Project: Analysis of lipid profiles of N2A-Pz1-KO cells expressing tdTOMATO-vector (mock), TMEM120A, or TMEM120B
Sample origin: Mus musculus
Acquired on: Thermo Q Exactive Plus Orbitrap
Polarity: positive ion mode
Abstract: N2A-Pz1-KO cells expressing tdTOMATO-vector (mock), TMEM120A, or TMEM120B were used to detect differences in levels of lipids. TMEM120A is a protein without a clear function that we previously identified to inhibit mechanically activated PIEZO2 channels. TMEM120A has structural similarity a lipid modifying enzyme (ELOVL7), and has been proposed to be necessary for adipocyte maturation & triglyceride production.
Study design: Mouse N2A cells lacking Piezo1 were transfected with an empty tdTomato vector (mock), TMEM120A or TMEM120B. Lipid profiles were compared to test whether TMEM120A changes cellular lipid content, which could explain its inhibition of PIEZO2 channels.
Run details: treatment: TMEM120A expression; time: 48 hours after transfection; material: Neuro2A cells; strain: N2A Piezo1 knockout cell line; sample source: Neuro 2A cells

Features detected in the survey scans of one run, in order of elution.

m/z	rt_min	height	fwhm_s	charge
701.5113	13.16	1.4e5	9	-
767.5414	13.16	1.1e5	11	-
631.4096	13.16	7.4e4	6	-
774.5626	13.17	4.3e5	11	-
818.5893	13.17	4.2e5	17	1
807.6569	13.17	3.7e5	11	-
710.5489	13.17	2.9e5	10	-
760.6274	13.17	2.2e5	8	1
370.3672	13.17	1.7e5	11	-
816.6093	13.17	1.5e5	9	-
383.3300	13.17	1.4e5	9	-
721.5454	13.17	8.8e4	2	-
768.5273	13.17	8.1e4	11	-
707.1345	13.17	7.5e4	5	-
737.6386	13.18	4.6e5	8	-
894.6407	13.18	1.8e5	12	-
382.3671	13.18	1.7e5	12	-
638.5013	13.18	1.1e5	10	-
434.3105	13.18	9.0e4	4	-
416.3879	13.19	7.3e5	9	1
852.5728	13.19	1.0e5	11	-
937.5758	13.19	9.2e4	3	-
766.5213	13.19	7.1e5	16	1
788.5755	13.19	4.2e5	9	-
837.5919	13.19	3.5e5	15	-
678.5418	13.19	2.9e5	16	-
778.5660	13.19	2.4e5	8	-
566.9114	13.19	1.1e5	8	-
782.0532	13.19	7.9e4	5	-
701.5748	13.20	7.1e5	10	1
725.5109	13.20	1.3e5	5	-
806.5885	13.20	1.3e5	13	-
895.6444	13.20	1.0e5	5	-
804.6101	13.20	8.5e4	8	-
652.5263	13.20	8.1e4	4	-
510.4875	13.21	6.7e5	10	-
915.5946	13.21	2.8e5	9	-
724.5482	13.21	2.1e5	10	-
920.6206	13.21	2.1e5	12	1
741.5600	13.21	1.5e5	5	-
585.5556	13.21	1.2e5	5	-
315.3080	13.21	1.1e5	5	-
643.5651	13.21	1.0e5	11	-
705.9409	13.21	7.3e4	5	-
777.5627	13.22	5.3e5	12	-
637.4986	13.22	3.9e5	11	-
731.0390	13.23	3.7e5	9	-
823.5872	13.23	3.1e5	16	-
775.5659	13.23	2.1e5	17	-
682.5599	13.23	1.5e5	9	-
726.9493	13.23	1.2e5	11	-
352.3049	13.23	7.8e4	9	-
512.5029	13.24	5.2e5	12	-
938.6311	13.24	2.0e5	10	-
799.5447	13.24	2.0e5	5	1
537.5234	13.24	2.0e5	8	-
740.5566	13.24	2.0e5	9	-
511.4909	13.24	2.0e5	8	1
665.4940	13.24	1.4e5	11	-
792.5372	13.25	6.8e5	19	-
736.5829	13.25	3.6e5	11	1
314.3046	13.25	3.5e5	11	-
655.5651	13.25	2.9e5	11	-
380.2787	13.25	9.6e4	3	-
746.5581	13.25	2.4e5	13	-
498.3933	13.25	1.9e5	10	1
663.5142	13.25	1.3e5	9	-
771.5112	13.25	9.5e4	4	-
537.8782	13.25	9.4e4	6	-
383.3705	13.25	9.1e4	6	-
685.5505	13.25	8.5e4	5	-
793.5656	13.26	5.1e5	12	-
513.5064	13.26	2.2e5	11	-
679.5458	13.26	1.6e5	17	-
733.1858	13.26	1.5e5	6	-
589.9472	13.26	8.5e4	5	-
833.6723	13.28	6.0e5	11	-
662.5103	13.28	3.1e5	13	-
1110.3198	13.28	1.6e5	8	-
492.4767	13.28	1.5e5	10	-
729.0555	13.28	1.2e5	10	-
793.5400	13.29	3.1e5	17	-
820.6609	13.29	2.9e5	12	-
722.4555	13.29	2.3e5	8	-
828.5723	13.29	2.0e5	9	-
755.0349	13.29	2.0e5	3	-
520.4353	13.29	7.6e4	6	-
804.5725	13.30	5.8e5	20	-
913.5767	13.30	5.7e5	13	1
714.5053	13.30	3.5e5	19	-
745.0478	13.30	2.4e5	8	-
502.4457	13.30	1.8e5	12	-
731.9215	13.30	1.4e5	7	-
779.5974	13.30	1.4e5	5	-
625.9673	13.30	9.9e4	11	-
742.0280	13.30	7.3e4	4	-
717.5625	13.31	4.0e5	20	1
664.4898	13.31	3.6e5	8	-
619.9116	13.31	3.0e5	8	-
635.5001	13.31	1.6e5	14	-
